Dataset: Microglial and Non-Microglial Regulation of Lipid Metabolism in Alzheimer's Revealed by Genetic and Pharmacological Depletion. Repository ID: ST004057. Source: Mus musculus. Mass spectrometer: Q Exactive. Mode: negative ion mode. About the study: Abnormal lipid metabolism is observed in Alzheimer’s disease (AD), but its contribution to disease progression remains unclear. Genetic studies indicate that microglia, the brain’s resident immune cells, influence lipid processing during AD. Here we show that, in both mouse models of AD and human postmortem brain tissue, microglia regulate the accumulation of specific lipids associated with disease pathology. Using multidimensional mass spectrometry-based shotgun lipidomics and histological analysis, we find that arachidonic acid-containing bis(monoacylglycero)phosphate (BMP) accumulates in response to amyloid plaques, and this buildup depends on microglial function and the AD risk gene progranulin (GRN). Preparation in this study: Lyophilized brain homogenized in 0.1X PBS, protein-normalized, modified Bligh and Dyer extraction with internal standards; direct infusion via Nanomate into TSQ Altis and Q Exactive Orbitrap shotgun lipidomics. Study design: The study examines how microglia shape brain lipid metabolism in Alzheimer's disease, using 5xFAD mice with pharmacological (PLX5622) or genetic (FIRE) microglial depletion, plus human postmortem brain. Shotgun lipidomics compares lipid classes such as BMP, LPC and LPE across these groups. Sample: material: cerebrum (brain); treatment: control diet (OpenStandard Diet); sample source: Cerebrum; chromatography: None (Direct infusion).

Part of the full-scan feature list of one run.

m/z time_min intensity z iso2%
602.969 2.95 2.8e4 - -
802.957 2.95 1.7e4 - -
684.956 2.95 1.7e4 - -
752.943 2.95 1.6e4 - -
736.949 2.95 1.3e4 - -
654.962 2.95 1.2e4 - -
804.953 2.95 1.2e4 - -
953.941 2.96 2.2e4 - -
583.952 2.96 1.7e4 - -
995.382 2.96 1.7e4 - -
569.149 2.96 1.7e4 - -
595.272 2.96 1.5e4 - -
858.429 2.96 1.4e4 - -
832.547 2.96 1.4e4 - -
672.879 2.96 1.3e4 - -
562.917 2.96 1.8e4 - -
980.935 2.96 1.8e4 - -
882.525 2.96 1.7e4 - -
720.954 2.96 1.6e4 - -
832.511 2.96 1.6e4 - -
837.534 2.96 1.6e4 - -
808.433 2.96 1.6e4 - -
585.362 2.96 1.5e4 - -
581.206 2.96 1.5e4 - -
577.955 2.96 1.5e4 - -
587.305 2.96 1.4e4 - -
748.523 2.96 1.4e4 - -
555.957 2.96 1.3e4 - -
945.386 2.97 1.6e4 - -
895.391 2.97 1.4e4 - -
879.394 2.97 1.3e4 - -
595.222 2.97 1.3e4 - -
790.956 2.98 1.3e4 - -
583.222 2.99 2.4e4 - -
760.900 3.00 2.1e4 - -
912.390 3.00 1.7e4 - -
634.959 3.00 1.4e4 - -
707.938 3.00 1.3e4 - -
625.232 3.00 1.3e4 - -
751.436 3.01 2.0e4 - -
845.897 3.01 1.6e4 - -
827.437 3.01 1.6e4 - -
842.948 3.01 1.4e4 - -
600.974 3.01 1.3e4 - -
624.972 3.03 1.2e4 - -
555.133 3.03 1.2e4 - -
818.951 3.03 1.9e4 - -
651.442 3.03 1.5e4 - -
556.948 3.03 1.4e4 - -
625.447 3.03 1.4e4 - -
569.243 3.05 2.3e4 - -
571.222 3.05 1.8e4 - -
685.444 3.05 1.6e4 - -
725.439 3.05 1.5e4 - -
628.369 3.05 1.2e4 - -
556.965 3.06 1.7e4 - -
567.227 3.06 1.6e4 - -
765.308 3.06 1.5e4 - -
559.128 3.07 1.4e4 - -
891.640 3.07 1.4e4 - -
555.170 3.07 1.2e4 - -
871.931 3.07 1.1e4 - -
816.573 3.07 1.1e4 - -
918.832 3.08 2.9e4 - -
788.973 3.08 2.7e4 - -
906.632 3.08 2.1e4 - -
824.542 3.08 1.7e4 - -
877.894 3.08 1.5e4 - -
669.456 3.08 1.5e4 - -
559.165 3.08 1.2e4 - -
598.430 3.09 8.3e4 - -
555.227 3.09 2.4e4 - -
597.238 3.09 2.2e4 - -
569.440 3.09 2.2e4 - -
585.237 3.09 1.9e4 - -
752.847 3.09 1.9e4 - -
726.542 3.09 1.7e4 - -
553.212 3.09 1.6e4 - -
806.544 3.09 1.4e4 - -
587.253 3.09 1.3e4 - -
780.517 3.09 1.3e4 - -
860.636 3.09 1.3e4 - -
961.935 3.09 1.2e4 - -
751.436 3.10 1.8e4 2 -
892.945 3.10 1.3e4 - -
791.936 3.11 7.3e4 - -
724.430 3.11 2.9e4 - -
792.438 3.11 2.8e4 - -
627.248 3.11 1.8e4 - -
832.510 3.11 1.7e4 - -
595.222 3.11 1.5e4 - -
812.397 3.11 1.4e4 - -
861.942 3.11 1.3e4 - -
719.200 3.11 1.3e4 - -
765.566 3.12 1.6e4 - -
611.253 3.12 1.6e4 - -
624.446 3.12 1.4e4 - -
641.264 3.12 1.4e4 - -
771.428 3.12 1.4e4 - -
571.258 3.12 1.4e4 - -
